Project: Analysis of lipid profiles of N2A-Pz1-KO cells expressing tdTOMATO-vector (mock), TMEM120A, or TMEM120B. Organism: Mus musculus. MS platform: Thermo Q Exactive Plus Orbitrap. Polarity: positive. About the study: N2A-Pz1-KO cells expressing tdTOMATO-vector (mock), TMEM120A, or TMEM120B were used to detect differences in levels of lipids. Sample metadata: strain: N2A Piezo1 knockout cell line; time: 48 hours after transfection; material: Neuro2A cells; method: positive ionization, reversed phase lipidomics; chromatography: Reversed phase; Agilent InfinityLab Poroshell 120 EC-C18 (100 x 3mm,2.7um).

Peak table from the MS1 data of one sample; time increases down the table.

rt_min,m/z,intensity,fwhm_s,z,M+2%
11.85,618.4121,2.1e5,11,1,-
11.86,365.3022,1.6e6,11,1,-
11.86,468.4407,1.3e6,12,1,-
11.86,320.2920,1.2e6,10,1,-
11.86,323.2577,9.0e5,10,1,-
11.86,343.3679,4.0e5,11,1,-
11.86,441.3357,2.5e5,15,-,-
11.87,552.4830,9.0e5,12,1,-
11.90,1356.7994,1.2e6,13,1,28
11.90,700.8847,9.4e5,8,2,-
11.90,1373.8267,2.5e5,11,1,-
11.90,399.4304,2.4e5,16,1,-
11.90,429.4604,2.1e5,11,-,-
11.92,341.3523,1.4e6,11,1,-
11.92,689.8938,1.3e6,8,2,-
11.92,580.4333,1.2e6,13,1,-
11.92,1378.7812,6.9e5,10,1,-
11.92,711.8757,5.6e5,8,2,-
11.92,669.8977,4.7e5,7,2,-
11.92,602.4152,2.5e5,11,1,-
11.93,442.4726,5.3e5,10,1,-
11.93,240.2682,3.1e5,23,-,-
11.93,574.4672,1.7e5,14,-,-
11.95,428.4571,7.0e5,11,-,-
11.95,784.5091,5.6e5,13,1,-
11.95,351.3255,2.7e5,13,-,-
11.95,249.1847,1.8e5,18,-,-
11.96,612.5556,3.1e5,12,1,-
11.96,1195.2197,2.5e5,11,-,-
11.96,582.5452,2.1e5,13,1,-
11.96,462.4147,1.9e5,15,-,-
11.96,1380.7878,1.9e5,12,-,-
11.96,876.4039,1.7e5,38,-,-
11.97,650.4749,6.6e5,13,-,-
11.97,792.5746,2.1e5,18,1,-
11.97,548.4668,1.7e5,9,-,-
11.99,588.3544,1.0e6,13,2,-
11.99,862.6242,8.8e5,12,1,19
11.99,292.1023,7.2e5,11,-,-
11.99,439.3390,6.5e5,12,-,-
11.99,274.0917,5.5e5,11,-,-
11.99,862.3883,4.0e5,23,-,-
11.99,381.3358,2.5e5,13,-,-
11.99,387.3618,1.9e5,16,-,-
12.00,434.3836,9.5e5,11,1,-
12.00,508.4569,7.5e5,12,1,-
12.00,1175.7019,5.7e5,11,1,25
12.00,628.4308,3.5e5,15,1,-
12.00,365.2447,3.1e5,12,1,-
12.00,343.2629,2.3e5,9,-,-
12.00,700.5714,2.1e5,8,-,-
12.02,383.2917,4.0e5,10,-,-
12.02,405.3679,1.9e5,11,-,-
12.03,390.3937,1.4e6,10,1,-
12.03,711.6466,1.2e6,8,1,14
12.03,861.3849,8.4e5,24,-,-
12.03,348.3257,8.3e5,10,1,-
12.03,875.4005,4.9e5,23,-,-
12.03,376.3780,3.5e5,10,-,-
12.03,599.3454,2.8e5,10,2,-
12.03,327.3254,2.5e5,12,-,-
12.03,552.1964,1.9e5,14,1,-
12.03,440.3424,1.6e5,12,-,-
12.04,411.3248,2.8e5,10,1,-
12.04,525.5350,2.7e5,13,-,-
12.04,651.4784,2.5e5,12,-,-
12.04,538.3865,2.3e5,13,1,-
12.04,388.3207,1.6e5,10,-,-
12.06,750.5639,2.5e5,16,-,-
12.06,411.3828,1.9e5,16,-,-
12.06,370.3674,1.8e5,16,-,-
12.07,691.9113,2.3e5,13,2,-
12.07,743.4826,2.1e5,11,-,-
12.09,225.2089,3.1e5,22,-,-
12.09,594.5452,2.9e5,10,1,-
12.09,673.5272,2.8e5,15,-,-
12.09,721.5010,2.7e5,13,1,-
12.09,252.2278,1.6e5,18,-,-
12.10,319.2628,1.1e6,11,1,-
12.10,494.5654,6.2e5,13,-,-
12.10,580.5295,5.5e5,9,1,-
12.11,341.2446,6.4e5,13,-,-
12.11,239.2245,2.0e5,23,-,-
12.13,704.6521,6.4e5,5,1,-
12.13,464.4305,5.5e5,11,1,-
12.13,597.4120,4.0e5,8,1,-
12.13,574.5190,1.8e5,8,-,-
12.13,636.4593,1.6e5,18,-,-
12.14,425.4460,1.0e6,7,1,-
12.14,592.4566,6.5e5,10,1,-
12.14,398.3736,4.7e5,10,1,-
12.14,395.3667,3.5e5,9,1,-
12.14,462.4018,2.7e5,12,-,-
12.14,338.3287,2.3e5,11,-,-
12.14,439.4617,1.8e5,8,-,-
12.15,564.4020,8.5e5,16,1,-
12.15,411.4304,3.6e5,8,-,-
12.15,541.5298,3.2e5,11,-,-
12.15,311.2577,2.7e5,18,-,-
12.15,397.4147,2.6e5,9,-,-
